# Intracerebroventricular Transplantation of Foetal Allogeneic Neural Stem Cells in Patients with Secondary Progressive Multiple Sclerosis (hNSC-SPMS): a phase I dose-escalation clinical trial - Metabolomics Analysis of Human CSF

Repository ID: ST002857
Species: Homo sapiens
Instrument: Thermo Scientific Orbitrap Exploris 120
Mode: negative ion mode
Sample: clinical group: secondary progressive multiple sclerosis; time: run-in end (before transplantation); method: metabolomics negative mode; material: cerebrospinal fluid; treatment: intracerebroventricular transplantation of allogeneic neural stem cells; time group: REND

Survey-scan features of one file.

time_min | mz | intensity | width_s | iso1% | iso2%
2.23 | 281.2486 | 2.3e5 | 4 | - | -
2.23 | 821.1167 | 2.3e5 | 5 | - | -
2.23 | 451.2914 | 2.2e5 | 5 | - | -
2.23 | 469.2922 | 1.8e5 | 6 | - | -
2.23 | 611.3839 | 1.7e5 | 6 | - | -
2.23 | 941.1602 | 1.7e5 | 3 | - | -
2.23 | 404.2919 | 1.7e5 | 3 | - | -
2.23 | 940.1617 | 1.6e5 | 3 | - | -
2.23 | 348.2031 | 1.6e5 | 4 | - | -
2.23 | 469.1028 | 1.5e5 | 2 | - | -
2.23 | 527.2535 | 1.3e5 | 2 | - | -
2.23 | 955.1216 | 1.2e5 | 2 | - | -
2.23 | 363.1850 | 1.2e5 | 4 | - | -
2.23 | 401.1407 | 1.0e5 | 3 | - | -
2.23 | 795.1660 | 1.0e5 | 1 | - | -
2.23 | 858.0929 | 8.8e4 | 2 | - | -
2.23 | 137.8918 | 8.4e4 | 2 | - | -
2.23 | 389.0767 | 1.4e6 | 1 | 23 | -
2.23 | 259.1191 | 9.9e5 | 1 | - | -
2.23 | 563.3807 | 9.7e5 | 1 | - | -
2.23 | 306.1968 | 9.7e5 | 4 | - | -
2.23 | 435.0819 | 9.5e5 | 1 | - | -
2.23 | 300.0300 | 7.1e5 | 3 | - | -
2.23 | 183.1391 | 6.1e5 | 1 | - | -
2.23 | 339.1788 | 5.4e5 | 1 | - | -
2.23 | 319.1402 | 5.3e5 | 1 | - | -
2.23 | 127.0401 | 4.9e5 | 1 | - | -
2.23 | 465.3071 | 4.1e5 | 6 | - | -
2.23 | 449.0979 | 3.2e5 | 1 | - | -
2.23 | 593.3732 | 2.7e5 | 6 | - | -
2.23 | 876.5062 | 1.7e5 | 2 | - | -
2.23 | 701.5941 | 1.7e5 | 5 | - | -
2.23 | 172.1425 | 1.7e5 | 1 | - | -
2.23 | 381.0295 | 1.4e5 | 2 | - | -
2.23 | 387.2935 | 1.4e5 | 3 | - | -
2.23 | 437.0790 | 1.3e5 | 1 | - | -
2.23 | 930.1337 | 1.1e5 | 2 | - | -
2.23 | 523.0621 | 1.0e5 | 1 | - | -
2.23 | 138.8601 | 9.8e4 | 2 | - | -
2.23 | 932.1305 | 9.8e4 | 2 | - | -
2.24 | 243.1966 | 6.8e5 | 1 | - | -
2.24 | 451.0227 | 3.9e5 | 2 | - | -
2.24 | 366.2685 | 3.9e5 | 4 | - | -
2.24 | 462.1160 | 2.6e5 | 7 | - | -
2.24 | 441.2630 | 1.5e5 | 2 | - | -
2.24 | 312.1721 | 1.4e5 | 3 | - | -
2.24 | 160.9359 | 7.5e4 | 2 | - | -
2.25 | 379.2159 | 7.5e5 | 1 | - | -
2.25 | 360.0827 | 7.2e5 | 1 | - | -
2.25 | 361.0809 | 7.1e5 | 1 | - | -
2.25 | 377.0214 | 6.1e5 | 2 | - | -
2.25 | 302.9850 | 6.1e5 | 2 | - | -
2.25 | 376.0237 | 5.0e5 | 2 | - | -
2.25 | 435.0454 | 2.5e5 | 2 | - | -
2.25 | 374.0442 | 1.4e6 | 1 | - | -
2.25 | 317.0551 | 1.3e6 | 1 | - | -
2.25 | 123.9021 | 1.0e6 | 24 | - | -
2.25 | 301.0411 | 9.8e5 | 1 | - | -
2.25 | 225.0620 | 3.8e5 | 2 | - | -
2.25 | 575.0703 | 3.0e5 | 4 | - | -
2.25 | 645.1309 | 2.2e5 | 3 | - | -
2.26 | 485.0199 | 1.2e6 | 1 | - | -
2.26 | 343.1709 | 1.0e6 | 3 | - | -
2.26 | 931.1303 | 6.6e5 | 2 | - | -
2.26 | 89.0244 | 6.6e5 | 9 | - | -
2.26 | 487.0172 | 5.8e5 | 2 | - | -
2.26 | 136.8632 | 4.0e5 | 5 | - | -
2.26 | 409.1362 | 3.9e5 | 2 | - | -
2.26 | 929.1325 | 3.9e5 | 2 | - | -
2.26 | 528.0705 | 3.6e5 | 2 | - | -
2.26 | 125.8991 | 3.2e5 | 2 | - | -
2.26 | 821.5665 | 2.6e5 | 4 | - | -
2.26 | 134.8648 | 1.4e6 | 20 | - | -
2.26 | 448.0637 | 5.3e5 | 2 | - | -
2.27 | 253.1421 | 1.2e6 | 1 | - | -
2.27 | 325.1844 | 1.1e6 | 11 | - | -
2.27 | 265.1479 | 5.4e5 | 9 | - | -
2.27 | 125.9004 | 3.9e5 | 11 | - | -
2.27 | 242.0561 | 2.3e5 | 2 | - | -
2.27 | 746.1180 | 1.2e5 | 4 | - | -
2.28 | 453.0913 | 1.2e6 | 1 | - | -
2.28 | 471.0796 | 1.1e6 | 1 | - | -
2.28 | 479.1081 | 1.0e6 | 1 | - | -
2.28 | 743.1393 | 8.5e5 | 1 | 70 | -
2.28 | 509.0096 | 7.8e5 | 1 | - | -
2.28 | 226.9869 | 6.8e5 | 1 | - | -
2.28 | 581.1041 | 6.8e5 | 2 | - | -
2.28 | 508.0122 | 5.6e5 | 1 | - | -
2.28 | 503.0690 | 4.9e5 | 1 | - | -
2.28 | 439.0758 | 4.4e5 | 1 | - | -
2.28 | 493.1238 | 3.8e5 | 1 | - | -
2.28 | 587.2204 | 2.5e5 | 1 | - | -
2.28 | 403.2703 | 1.3e5 | 5 | - | -
2.28 | 831.5952 | 1.2e5 | 3 | - | -
2.28 | 469.2830 | 2.6e5 | 6 | - | -
2.28 | 418.3439 | 2.0e5 | 5 | - | -
2.28 | 462.1163 | 1.7e5 | 1 | - | -
2.28 | 267.1966 | 1.0e5 | 3 | - | -
2.28 | 595.1018 | 7.5e5 | 1 | 40 | 28
2.28 | 523.0621 | 7.0e5 | 1 | - | -
2.28 | 271.2279 | 6.1e5 | 2 | - | -
2.28 | 505.0514 | 5.9e5 | 1 | - | -
2.28 | 311.0629 | 2.9e5 | 2 | - | -
2.28 | 367.2219 | 2.4e5 | 2 | - | -
2.28 | 525.0593 | 1.8e5 | 1 | - | -
2.28 | 655.0682 | 1.5e5 | 3 | - | -
2.28 | 118.0159 | 1.3e5 | 7 | - | -
2.29 | 242.0384 | 5.3e5 | 1 | - | -
2.29 | 282.9949 | 4.7e5 | 2 | - | -
2.29 | 745.1183 | 2.9e5 | 3 | - | -
2.29 | 778.5601 | 2.2e5 | 2 | - | -
2.29 | 403.3249 | 1.4e5 | 6 | - | -
2.29 | 519.1034 | 1.1e6 | 1 | - | -
2.29 | 463.0953 | 1.0e6 | 1 | 34 | 18
2.29 | 317.0723 | 9.1e5 | 1 | - | -
2.29 | 357.0138 | 8.6e5 | 1 | 25 | -
2.29 | 619.2835 | 6.4e5 | 1 | - | -
2.29 | 301.0058 | 5.7e5 | 1 | - | -
2.29 | 356.0842 | 5.3e5 | 1 | - | -
2.29 | 167.0201 | 4.7e5 | 1 | - | -
2.29 | 376.0741 | 3.5e5 | 1 | - | -
2.29 | 367.1253 | 3.2e5 | 1 | - | -
2.29 | 87.0088 | 2.3e5 | 8 | - | -
2.29 | 520.3931 | 2.3e5 | 3 | - | -
2.29 | 342.1742 | 2.1e5 | 2 | - | -
2.29 | 379.2161 | 1.8e5 | 2 | - | -
2.29 | 74.9908 | 1.8e5 | 1 | - | -
2.30 | 595.1197 | 9.4e5 | 3 | 46 | 26
2.30 | 391.0195 | 2.4e5 | 2 | - | -
2.30 | 715.1255 | 2.1e5 | 4 | - | -
2.30 | 377.2999 | 2.0e5 | 5 | - | -
2.30 | 157.1234 | 1.3e5 | 5 | - | -
2.30 | 155.8742 | 1.1e5 | 2 | - | -
2.30 | 717.1237 | 1.0e5 | 2 | - | -
2.30 | 688.1443 | 1.4e6 | 3 | 58 | 34
2.30 | 662.0560 | 4.4e5 | 1 | - | -
2.30 | 368.2165 | 3.3e5 | 2 | - | -
2.30 | 166.9937 | 3.0e5 | 8 | - | -
2.30 | 953.1226 | 1.9e5 | 4 | - | -
2.31 | 593.1223 | 7.0e5 | 3 | 47 | -
2.31 | 340.2033 | 1.3e5 | 5 | - | -
2.31 | 617.1018 | 1.2e5 | 2 | - | -
2.31 | 729.1415 | 9.6e5 | 3 | 63 | 45
2.31 | 463.0590 | 8.5e5 | 3 | 33 | 25
2.31 | 421.0473 | 4.4e5 | 1 | - | -
2.31 | 269.2123 | 4.4e5 | 2 | - | -
2.31 | 706.0975 | 2.5e5 | 3 | - | -
2.31 | 507.0308 | 1.6e5 | 1 | - | -
2.31 | 535.4129 | 1.3e5 | 2 | - | -
2.31 | 795.5501 | 1.2e5 | 1 | - | -
2.31 | 224.8035 | 1.1e5 | 5 | - | -
2.31 | 361.2780 | 1.0e5 | 5 | - | -
2.31 | 119.0350 | 8.8e4 | 3 | - | -
2.31 | 526.2034 | 7.3e4 | 2 | - | -
2.32 | 377.0390 | 3.3e5 | 1 | - | -
2.32 | 82.9541 | 2.9e5 | 9 | - | -
2.32 | 197.1547 | 2.1e5 | 2 | - | -
2.32 | 716.1265 | 1.4e5 | 3 | - | -
2.32 | 733.1156 | 1.4e5 | 2 | - | -
2.32 | 485.2713 | 1.2e5 | 1 | - | -
2.32 | 261.9846 | 8.3e4 | 4 | - | -
2.32 | 669.1207 | 9.3e5 | 2 | 60 | 38
2.32 | 463.0954 | 6.4e5 | 2 | - | -
2.32 | 707.0943 | 3.6e5 | 3 | 61 | 28
2.32 | 876.5063 | 1.6e5 | 5 | - | -
2.32 | 933.1287 | 1.5e5 | 4 | - | -
2.32 | 383.1747 | 1.2e5 | 3 | - | -
2.32 | 298.1564 | 1.2e5 | 4 | - | -
2.32 | 970.2035 | 6.8e4 | 2 | - | -
2.32 | 499.0721 | 1.4e6 | 1 | - | -
2.32 | 445.0847 | 8.4e5 | 1 | - | -
2.32 | 501.0687 | 7.5e5 | 1 | 33 | -
2.32 | 705.0971 | 4.9e5 | 3 | - | -
2.32 | 248.0799 | 4.5e5 | 10 | - | -
2.32 | 526.0910 | 4.4e5 | 2 | - | -
2.32 | 943.1839 | 3.7e5 | 5 | 79 | 94
2.32 | 221.1547 | 2.3e5 | 2 | - | -
2.32 | 253.0752 | 1.6e5 | 2 | - | -
2.32 | 732.1163 | 1.5e5 | 3 | - | -
2.32 | 427.1822 | 1.4e5 | 2 | - | -
2.32 | 446.2418 | 1.2e5 | 5 | - | -
2.32 | 266.1513 | 8.4e4 | 2 | - | -
2.32 | 147.9466 | 8.1e4 | 4 | - | -
2.32 | 397.2546 | 7.6e4 | 1 | - | -
2.33 | 367.2618 | 1.4e6 | 6 | 18 | -
2.33 | 333.1380 | 3.7e5 | 1 | - | -
2.33 | 444.2453 | 2.4e5 | 5 | - | -
2.33 | 392.3172 | 1.6e5 | 4 | - | -
2.33 | 405.3042 | 1.3e5 | 2 | - | -
2.33 | 465.0383 | 1.1e5 | 1 | - | -
2.33 | 956.1511 | 8.0e4 | 3 | - | -
2.33 | 348.2032 | 7.6e4 | 2 | - | -
2.33 | 896.1541 | 2.2e5 | 6 | 60 | -
2.33 | 355.2490 | 1.6e5 | 2 | - | -
2.33 | 281.2487 | 1.3e5 | 3 | - | -
2.33 | 535.4028 | 1.2e5 | 5 | - | -
2.33 | 617.4823 | 1.2e5 | 4 | - | -
2.33 | 378.2938 | 1.1e5 | 4 | - | -
2.33 | 443.1415 | 1.0e5 | 3 | - | -
2.33 | 307.2003 | 1.0e5 | 4 | - | -
2.33 | 405.2859 | 1.0e5 | 3 | - | -
2.33 | 300.0845 | 8.4e4 | 4 | - | -
2.34 | 485.0200 | 1.1e6 | 1 | 30 | 49
2.34 | 509.0646 | 8.9e5 | 1 | - | -
2.34 | 333.2285 | 6.6e5 | 1 | - | -
2.34 | 512.0388 | 2.1e5 | 4 | - | -
2.34 | 445.1127 | 1.4e5 | 3 | - | -
2.34 | 393.2960 | 7.7e4 | 3 | - | -
2.34 | 507.0309 | 1.0e6 | 1 | 31 | -
2.34 | 376.0408 | 9.7e5 | 1 | - | -
2.34 | 413.0156 | 7.5e5 | 1 | - | -
2.34 | 436.0410 | 6.8e5 | 1 | - | -
2.34 | 357.0134 | 5.3e5 | 4 | - | -
2.34 | 437.0597 | 3.0e5 | 1 | - | -
2.34 | 525.2014 | 2.0e5 | 6 | - | -
2.34 | 659.0271 | 1.4e5 | 3 | - | -
2.34 | 248.5817 | 1.4e5 | 5 | - | -
2.34 | 581.0496 | 1.2e5 | 4 | - | -
2.34 | 660.0272 | 1.1e5 | 2 | - | -
2.34 | 729.0873 | 9.4e4 | 2 | - | -
2.34 | 160.9374 | 9.1e4 | 3 | - | -
2.34 | 100.9336 | 7.7e4 | 4 | - | -
2.34 | 159.9425 | 7.4e4 | 3 | - | -
2.35 | 449.0977 | 1.3e6 | 1 | 21 | -
2.35 | 377.0390 | 4.1e5 | 1 | - | -
2.35 | 282.9950 | 3.0e5 | 1 | - | -
2.35 | 463.0769 | 1.7e5 | 1 | - | -
2.35 | 440.0689 | 1.6e5 | 2 | - | -
2.35 | 471.2639 | 1.2e5 | 4 | - | -
2.35 | 539.3259 | 1.1e5 | 2 | - | -
2.35 | 134.0472 | 8.2e4 | 4 | - | -
2.35 | 806.1350 | 5.8e5 | 2 | 57 | 50
2.35 | 649.0891 | 2.8e5 | 1 | 49 | -
2.35 | 441.0658 | 2.5e5 | 2 | - | -
2.35 | 803.1603 | 2.2e5 | 2 | 64 | -
2.35 | 542.0862 | 7.4e4 | 1 | - | -
2.35 | 126.9359 | 7.1e4 | 2 | - | -
2.36 | 389.0402 | 5.7e5 | 1 | 22 | 15
2.36 | 515.4502 | 4.6e5 | 1 | - | -
2.36 | 515.0671 | 3.6e5 | 1 | - | -
2.36 | 391.1254 | 1.4e5 | 3 | - | -
2.36 | 237.0440 | 1.3e5 | 1 | - | -
2.36 | 497.0929 | 1.2e5 | 5 | - | -
2.36 | 128.0354 | 1.1e5 | 2 | - | -
2.36 | 789.1446 | 1.6e5 | 2 | 79 | -
2.36 | 342.1728 | 1.1e5 | 3 | - | -
2.36 | 179.0562 | 9.1e4 | 2 | - | -
2.36 | 450.2969 | 8.3e4 | 4 | - | -
2.36 | 655.1590 | 8.0e4 | 1 | - | -
2.36 | 291.2000 | 7.0e4 | 2 | - | -
2.36 | 417.2679 | 6.8e4 | 2 | - | -
2.37 | 559.0388 | 4.6e5 | 1 | 51 | 66
2.37 | 312.1722 | 2.2e5 | 10 | - | -
2.37 | 297.2436 | 2.2e5 | 4 | - | -
2.37 | 586.0579 | 1.8e5 | 2 | - | -
2.37 | 352.2069 | 1.5e5 | 1 | - | -
2.37 | 579.1249 | 1.3e5 | 2 | - | -
2.37 | 635.0370 | 8.5e5 | 1 | - | -
2.37 | 366.2685 | 7.0e5 | 6 | - | -
2.37 | 645.1304 | 6.9e5 | 3 | 54 | 71
2.37 | 672.1492 | 1.8e5 | 2 | 69 | -
2.37 | 493.0331 | 1.8e5 | 1 | - | -
2.37 | 446.0848 | 1.1e5 | 2 | - | -
2.37 | 519.1036 | 1.3e6 | 2 | 41 | -
2.37 | 599.0602 | 9.1e5 | 1 | 46 | -
2.37 | 637.0339 | 5.6e5 | 1 | - | -
2.37 | 662.0560 | 3.0e5 | 1 | - | -
2.37 | 441.2630 | 2.2e5 | 2 | - | -
2.37 | 536.3808 | 1.9e5 | 6 | - | -
2.37 | 275.0544 | 1.3e5 | 4 | - | -
2.37 | 563.2486 | 1.2e5 | 2 | - | -
2.37 | 768.5314 | 9.1e4 | 4 | - | -
2.38 | 433.3171 | 1.4e6 | 1 | 25 | -
2.38 | 409.2726 | 1.2e6 | 1 | - | -
2.38 | 411.2697 | 3.5e5 | 2 | - | -
2.38 | 419.3017 | 3.2e5 | 2 | - | -
2.38 | 595.1017 | 8.9e5 | 2 | - | -
2.38 | 359.0474 | 6.1e5 | 1 | - | -
2.38 | 300.0257 | 6.0e5 | 3 | - | -
2.38 | 596.1023 | 5.7e5 | 2 | 49 | 41
2.38 | 533.3519 | 3.3e5 | 9 | - | -
2.38 | 167.0200 | 3.0e5 | 1 | - | -
2.38 | 342.1779 | 3.0e5 | 6 | - | -
2.38 | 393.1047 | 2.4e5 | 2 | - | -
2.38 | 509.2610 | 2.4e5 | 2 | - | -
2.38 | 512.3621 | 2.3e5 | 3 | - | -
2.38 | 587.3393 | 2.1e5 | 8 | - | -
2.38 | 507.0852 | 1.4e5 | 4 | - | -
2.38 | 215.0327 | 1.2e5 | 2 | - | -
2.38 | 117.0556 | 1.2e5 | 2 | - | -
2.39 | 211.0463 | 1.5e6 | 1 | - | -
2.39 | 450.0930 | 1.2e6 | 1 | 36 | -
2.39 | 169.0343 | 9.2e5 | 1 | - | -
2.39 | 134.8661 | 8.0e5 | 13 | - | -
2.39 | 126.9050 | 7.7e5 | 10 | - | -
2.39 | 247.0439 | 7.7e5 | 1 | - | -
2.39 | 136.8632 | 7.0e5 | 7 | - | -
2.39 | 99.9257 | 5.4e5 | 1 | - | -
2.39 | 282.9951 | 3.6e5 | 2 | - | -
2.39 | 156.9446 | 2.2e5 | 5 | - | -
2.39 | 147.9589 | 1.9e5 | 3 | - | -
2.39 | 535.4124 | 1.7e5 | 3 | - | -
2.39 | 115.0401 | 1.5e5 | 4 | - | -
2.39 | 285.2437 | 1.4e5 | 3 | - | -
2.39 | 389.2918 | 3.5e5 | 4 | - | -
2.39 | 94.9808 | 2.0e5 | 8 | - | -
2.39 | 309.1743 | 1.5e5 | 5 | - | -
2.40 | 118.9328 | 5.9e5 | 15 | - | -
2.40 | 112.9881 | 3.1e5 | 14 | - | -
2.40 | 115.0037 | 1.5e5 | 4 | - | -
2.40 | 74.9902 | 1.5e5 | 2 | - | -
2.41 | 523.1165 | 1.4e6 | 1 | - | -
2.41 | 228.9661 | 1.2e6 | 1 | - | -
2.41 | 445.0850 | 8.8e5 | 1 | - | -
2.41 | 581.0311 | 6.4e5 | 1 | - | -
2.41 | 92.0215 | 6.3e5 | 1 | - | -
2.41 | 303.0025 | 6.2e5 | 1 | - | -
2.41 | 451.0216 | 2.4e5 | 2 | - | -
2.41 | 613.0756 | 2.5e5 | 1 | - | -
2.41 | 453.0365 | 1.0e6 | 1 | - | -
2.41 | 495.0487 | 1.0e6 | 1 | - | -
2.41 | 531.0462 | 9.9e5 | 1 | - | -
2.41 | 305.9636 | 8.5e5 | 1 | - | -
2.41 | 232.9246 | 6.7e5 | 1 | - | -
2.41 | 662.0558 | 6.0e5 | 2 | 67 | -
2.41 | 653.0867 | 4.8e5 | 1 | - | -
2.41 | 629.1251 | 3.4e5 | 2 | - | -
2.41 | 454.2735 | 3.4e5 | 3 | - | -
2.41 | 389.0765 | 1.8e5 | 4 | - | -
2.41 | 469.2927 | 1.5e5 | 4 | - | -
2.42 | 74.9907 | 1.1e6 | 1 | - | -
2.42 | 241.0390 | 6.0e5 | 2 | - | -
2.42 | 387.0608 | 5.7e5 | 1 | - | -
2.42 | 136.8632 | 5.3e5 | 2 | - | -
2.42 | 782.0951 | 3.7e5 | 3 | - | -
2.42 | 726.1782 | 3.6e5 | 3 | 40 | -
2.42 | 583.0291 | 3.4e5 | 2 | - | -
2.42 | 125.8991 | 3.3e5 | 5 | - | -
2.42 | 593.3728 | 3.1e5 | 3 | - | -
2.42 | 166.9936 | 2.3e5 | 2 | - | -
2.42 | 135.9710 | 2.2e5 | 11 | - | -
2.42 | 822.1172 | 1.9e5 | 4 | 81 | -
2.42 | 535.4027 | 1.8e5 | 1 | - | -
2.42 | 787.0517 | 1.7e5 | 2 | - | -
2.42 | 743.1935 | 1.5e6 | 3 | 65 | 56
2.42 | 92.0216 | 9.2e5 | 1 | - | -
2.42 | 243.0534 | 3.4e5 | 3 | - | -
2.42 | 656.0695 | 2.6e5 | 3 | - | -
2.42 | 321.0626 | 2.4e5 | 3 | - | -
2.43 | 505.0515 | 6.1e5 | 5 | - | -
2.43 | 783.0933 | 4.4e5 | 2 | - | -
2.43 | 317.0786 | 3.5e5 | 3 | - | -
2.43 | 93.0013 | 3.2e5 | 3 | - | -
2.43 | 247.0439 | 2.7e5 | 1 | - | -
2.43 | 359.0840 | 2.5e5 | 3 | - | -
2.43 | 773.2048 | 2.5e5 | 4 | 73 | -
2.43 | 785.0534 | 2.5e5 | 2 | - | -
2.43 | 138.8602 | 1.4e5 | 6 | - | -
2.43 | 745.1185 | 1.2e6 | 2 | 47 | 50
2.43 | 205.1598 | 1.1e6 | 1 | - | -
2.43 | 74.9908 | 8.7e5 | 2 | - | -
2.43 | 93.0189 | 6.5e5 | 4 | - | -
2.43 | 167.0397 | 5.7e5 | 2 | - | -
2.43 | 781.0953 | 4.9e5 | 3 | - | -
2.43 | 655.0682 | 3.7e5 | 2 | - | -
2.43 | 465.3075 | 2.9e5 | 3 | - | -
2.43 | 92.0255 | 2.9e5 | 2 | - | -
2.43 | 423.3059 | 2.1e5 | 2 | - | -
2.43 | 953.1219 | 1.8e5 | 4 | - | -
2.43 | 785.0907 | 1.3e5 | 2 | - | -
2.44 | 151.0065 | 1.1e6 | 2 | - | -
2.44 | 298.0508 | 8.5e5 | 3 | - | -
2.44 | 301.0233 | 4.8e5 | 1 | - | -
2.44 | 300.0434 | 4.3e5 | 3 | - | -
2.44 | 445.3536 | 1.3e6 | 3 | 31 | -
2.44 | 657.0296 | 1.3e6 | 1 | - | -
2.44 | 150.0092 | 1.2e6 | 2 | - | -
2.44 | 379.0005 | 7.1e5 | 1 | - | -
2.44 | 317.0723 | 7.0e5 | 3 | - | -
2.44 | 539.0934 | 6.8e5 | 1 | - | -
2.44 | 242.0560 | 6.7e5 | 4 | - | -
2.44 | 511.0613 | 6.0e5 | 1 | - | -
2.44 | 167.0202 | 2.0e5 | 2 | - | -
2.44 | 509.2613 | 1.9e5 | 2 | - | -
2.44 | 537.1143 | 1.8e5 | 2 | - | -
2.45 | 421.3090 | 5.2e5 | 3 | - | -
2.45 | 859.0909 | 4.2e5 | 4 | 62 | -
2.45 | 483.0406 | 4.2e5 | 1 | - | -
2.45 | 485.0378 | 2.4e5 | 1 | - | -
2.45 | 673.0977 | 1.8e5 | 2 | - | -
2.45 | 954.1239 | 1.8e5 | 2 | - | -
2.45 | 408.2684 | 1.6e5 | 2 | - | -
2.45 | 340.2033 | 1.1e5 | 7 | - | -
2.45 | 173.0455 | 9.7e4 | 3 | - | -
2.45 | 433.0664 | 1.4e6 | 1 | - | -
2.45 | 523.0622 | 1.1e6 | 1 | 37 | 30
2.45 | 134.8947 | 1.0e6 | 4 | - | -
2.45 | 573.0909 | 9.8e5 | 2 | 42 | 54
2.45 | 523.1165 | 8.1e5 | 1 | - | -
2.45 | 509.1008 | 7.9e5 | 1 | 29 | -
